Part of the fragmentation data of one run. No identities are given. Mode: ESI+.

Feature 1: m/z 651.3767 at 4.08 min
strong (>30%): 237.076 193.048 651.381
medium (5-30%): 177.112 416.215 281.102 643.363 154.066 325.679 277.108

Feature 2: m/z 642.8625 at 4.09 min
strong (>30%): 193.048 89.059
medium (5-30%): 238.080 278.314 589.336 237.074 511.328 283.177 195.068 247.090

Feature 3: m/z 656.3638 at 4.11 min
strong (>30%): 193.048 237.074 133.084
medium (5-30%): 413.184 221.137 470.316 282.189 622.316 460.221 264.201

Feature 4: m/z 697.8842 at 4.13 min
strong (>30%): 193.049 237.073 695.403 697.874 166.092 353.216 695.903 696.336 687.402 133.095

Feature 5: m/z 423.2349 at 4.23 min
strong (>30%): 423.237
medium (5-30%): 101.062 421.350 213.127 154.911 418.136 176.067 368.948 421.250 305.025

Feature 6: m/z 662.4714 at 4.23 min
strong (>30%): 662.468 133.089 147.109 233.185 554.164 148.100 235.157 102.054 236.982 134.087

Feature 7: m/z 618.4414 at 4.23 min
strong (>30%): 133.085 191.134 333.940 177.120 134.093 577.306 234.993 103.073 281.187
medium (5-30%): 243.150

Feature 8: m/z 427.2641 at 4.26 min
strong (>30%): 427.261 133.087 208.094
medium (5-30%): 200.117 395.001 410.064 425.084 204.978 221.141 367.145

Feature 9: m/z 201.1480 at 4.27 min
strong (>30%): 201.146
medium (5-30%): 185.154 83.087 171.091 115.072 166.129 174.093

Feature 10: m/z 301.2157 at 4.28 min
strong (>30%): 301.211 199.150
medium (5-30%): 85.063 173.130 147.128 299.236 299.157 247.241 147.046 173.109

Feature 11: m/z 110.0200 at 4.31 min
strong (>30%): 98.509 110.020
medium (5-30%): 89.503 98.634
weak (<5%): 95.381

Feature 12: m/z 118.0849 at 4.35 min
strong (>30%): 118.087
medium (5-30%): 91.050

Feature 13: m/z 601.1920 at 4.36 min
strong (>30%): 601.190
medium (5-30%): 177.112 133.084 99.042 456.751 340.167 188.103 256.116 109.026 599.281

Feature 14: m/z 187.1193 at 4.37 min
strong (>30%): 187.118 163.111 158.144
medium (5-30%): 168.143 171.124 117.963 145.958 159.119

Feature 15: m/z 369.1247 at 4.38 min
strong (>30%): 259.117 323.076 305.069
medium (5-30%): 303.200 367.168 216.057 233.112 317.202 317.167 328.113

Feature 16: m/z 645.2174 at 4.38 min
strong (>30%): 645.211
medium (5-30%): 133.085 177.116 470.267 175.100 285.847 365.178 387.121 193.049 202.818

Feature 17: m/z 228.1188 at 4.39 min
strong (>30%): 228.116
medium (5-30%): 121.101 199.114 193.122 226.248 209.155
weak (<5%): 142.961

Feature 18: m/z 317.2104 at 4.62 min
strong (>30%): 179.106 226.223 139.110 273.213 109.106 218.027 203.143 315.200 229.157 111.077

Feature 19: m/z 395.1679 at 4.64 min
strong (>30%): 395.164
medium (5-30%): 300.912 201.043 103.073 190.112 355.173 337.992 348.287 339.196 296.026

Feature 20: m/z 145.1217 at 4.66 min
strong (>30%): 145.120 89.058
medium (5-30%): 103.071 128.088

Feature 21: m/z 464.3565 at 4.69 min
strong (>30%): 464.358
medium (5-30%): 268.222 250.170 270.237 185.101 271.248 205.136 184.168 237.078 351.197

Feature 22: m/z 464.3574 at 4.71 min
strong (>30%): 464.354
medium (5-30%): 180.105 391.175 235.112 203.172 100.079 268.227 210.180 254.212 348.250

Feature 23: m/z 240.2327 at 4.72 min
strong (>30%): 157.007 149.025 154.106 195.130 221.146 238.146

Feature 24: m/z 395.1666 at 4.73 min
strong (>30%): 395.164
medium (5-30%): 214.182 357.229 214.073 205.125 261.219 274.221 377.234

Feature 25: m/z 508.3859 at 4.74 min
strong (>30%): 508.381
medium (5-30%): 254.215 177.112 340.197 87.045 123.080 418.371 464.353 348.197 315.110

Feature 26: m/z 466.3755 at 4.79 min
strong (>30%): 466.372
medium (5-30%): 330.298 374.321
weak (<5%): 464.354 418.363 331.298 450.343 287.260 179.110 273.096

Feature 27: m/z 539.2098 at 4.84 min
strong (>30%): 539.210
medium (5-30%): 206.057
weak (<5%): 409.656 507.496 177.093 344.320 474.141 432.357 91.061 239.160

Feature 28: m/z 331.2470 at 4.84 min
strong (>30%): 188.127 295.231
medium (5-30%): 215.104 313.241 189.130 313.178 133.098 149.081 251.233 203.103

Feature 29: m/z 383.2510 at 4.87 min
strong (>30%): 383.254 324.239
medium (5-30%): 158.045 321.254 227.214 228.122 309.172 251.166 309.245 245.187

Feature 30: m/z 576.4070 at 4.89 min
strong (>30%): 576.400 287.150 408.224
medium (5-30%): 133.088 331.167 243.116 480.914 400.301 569.270 564.666

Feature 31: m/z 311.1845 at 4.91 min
strong (>30%): 209.114 293.174 237.114 311.185 255.127
medium (5-30%): 100.079 153.047 275.203 140.027 253.158

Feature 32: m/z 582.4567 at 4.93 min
strong (>30%): 582.455
medium (5-30%): 388.343 432.367 389.343 354.219
weak (<5%): 475.302 133.088 240.270 319.144 367.215

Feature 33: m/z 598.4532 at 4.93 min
strong (>30%): 598.454
medium (5-30%): 354.229 133.084 374.328 237.067 109.055 206.053 429.116 596.452 89.060

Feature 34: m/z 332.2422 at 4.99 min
strong (>30%): 235.170 189.130 271.206 313.257 253.190 269.186 270.134 201.055 188.124 286.143

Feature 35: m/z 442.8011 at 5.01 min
strong (>30%): 442.797 308.724 352.752 177.113 230.244
medium (5-30%): 321.287 431.817 440.294 117.089 225.156

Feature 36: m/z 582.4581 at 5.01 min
strong (>30%): 582.462 177.111
medium (5-30%): 107.094 329.171 254.253 385.088 427.079 376.189 87.080 193.049

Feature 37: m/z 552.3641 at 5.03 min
strong (>30%): 193.048 385.091 149.022
medium (5-30%): 511.342 533.106 194.052 534.114 386.093 341.064 150.030

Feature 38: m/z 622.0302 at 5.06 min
strong (>30%): 622.034
medium (5-30%): 133.086 89.058 619.392 477.994 186.961 391.979 229.919 618.895 393.963

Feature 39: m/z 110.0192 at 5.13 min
strong (>30%): 98.512 110.017 99.511
medium (5-30%): 99.017 89.504 98.664
weak (<5%): 102.847 90.153

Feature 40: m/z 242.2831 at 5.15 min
strong (>30%): 242.282
medium (5-30%): 222.117 155.106 215.001
weak (<5%): 148.975

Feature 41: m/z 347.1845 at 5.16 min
strong (>30%): 347.180
medium (5-30%): 219.101 231.104 345.186 202.098 160.064 145.045 206.086 129.055 220.083

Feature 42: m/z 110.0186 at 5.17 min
strong (>30%): 110.019 89.005 99.012 83.887 90.940

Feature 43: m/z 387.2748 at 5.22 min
strong (>30%): 369.268 241.144 185.090 351.242 351.269 177.124 278.219 157.119
medium (5-30%): 137.129 215.116

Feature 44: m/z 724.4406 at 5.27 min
strong (>30%): 437.192
medium (5-30%): 297.102 438.191 423.191 721.744 696.438 424.664 193.046 423.079 177.110

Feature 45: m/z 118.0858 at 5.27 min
strong (>30%): 118.083
medium (5-30%): 118.017

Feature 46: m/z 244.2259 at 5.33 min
strong (>30%): 244.222
medium (5-30%): 206.831 226.215 227.195

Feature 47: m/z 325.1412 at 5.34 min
strong (>30%): 325.140 289.211 307.223 207.140 215.023 202.164
medium (5-30%): 251.188 305.168 323.254 98.991

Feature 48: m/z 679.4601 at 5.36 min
strong (>30%): 679.463
medium (5-30%): 677.446 147.103 437.185 677.053 649.351 161.129 341.212 113.129 646.122

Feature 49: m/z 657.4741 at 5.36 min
strong (>30%): 640.458 314.278 117.086 622.456 175.129 270.243 407.302 291.212 384.742 651.362

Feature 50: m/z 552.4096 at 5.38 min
strong (>30%): 358.296 402.318 314.270 446.343 359.299 552.404 403.322 490.374 270.242 315.270

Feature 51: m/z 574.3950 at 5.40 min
strong (>30%): 574.390
medium (5-30%): 133.087 445.455 280.067 428.268 452.773 349.197 318.099 469.149 131.107

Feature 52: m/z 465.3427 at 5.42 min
strong (>30%): 226.216
medium (5-30%): 227.215 420.333 157.121 154.082
weak (<5%): 191.105 99.077 186.077 389.269 278.192

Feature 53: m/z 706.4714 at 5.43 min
strong (>30%): 706.469
medium (5-30%): 429.214 391.137 384.230 702.394 439.380 704.504 347.169 173.114 189.147

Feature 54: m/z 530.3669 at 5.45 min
strong (>30%): 530.362
medium (5-30%): 228.129 226.093 386.681 521.325 253.224 137.129 485.048 133.082 305.146

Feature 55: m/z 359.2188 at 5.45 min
strong (>30%): 341.210 326.071
medium (5-30%): 94.071 194.108 357.201 342.199 133.094 355.141 193.046 305.204

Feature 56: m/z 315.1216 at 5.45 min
strong (>30%): 149.058
medium (5-30%): 105.036 150.065 243.201 106.036
weak (<5%): 253.052 134.067 175.109 269.206

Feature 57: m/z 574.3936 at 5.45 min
strong (>30%): 89.058 337.110 322.263 439.346 180.108 230.270 347.155 127.095 572.398 309.196

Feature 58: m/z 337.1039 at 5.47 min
strong (>30%): 337.103
medium (5-30%): 335.222 317.208 255.211 273.226
weak (<5%): 320.231 289.223 239.178 133.097 248.828

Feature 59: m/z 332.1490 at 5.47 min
strong (>30%): 149.058
medium (5-30%): 253.212 321.173 248.246 248.147 85.098 201.123 169.083 295.153 330.239

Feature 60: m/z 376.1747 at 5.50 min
strong (>30%): 149.058
medium (5-30%): 359.146 105.033 296.227 113.096 122.958 145.119 244.072 263.150 253.225

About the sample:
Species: Homo sapiens
Instrument: maXis
Preparation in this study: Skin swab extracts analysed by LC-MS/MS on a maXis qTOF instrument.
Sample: material: skin swab extract
Dataset: skin swabs
Tags: skin swabs, lesions
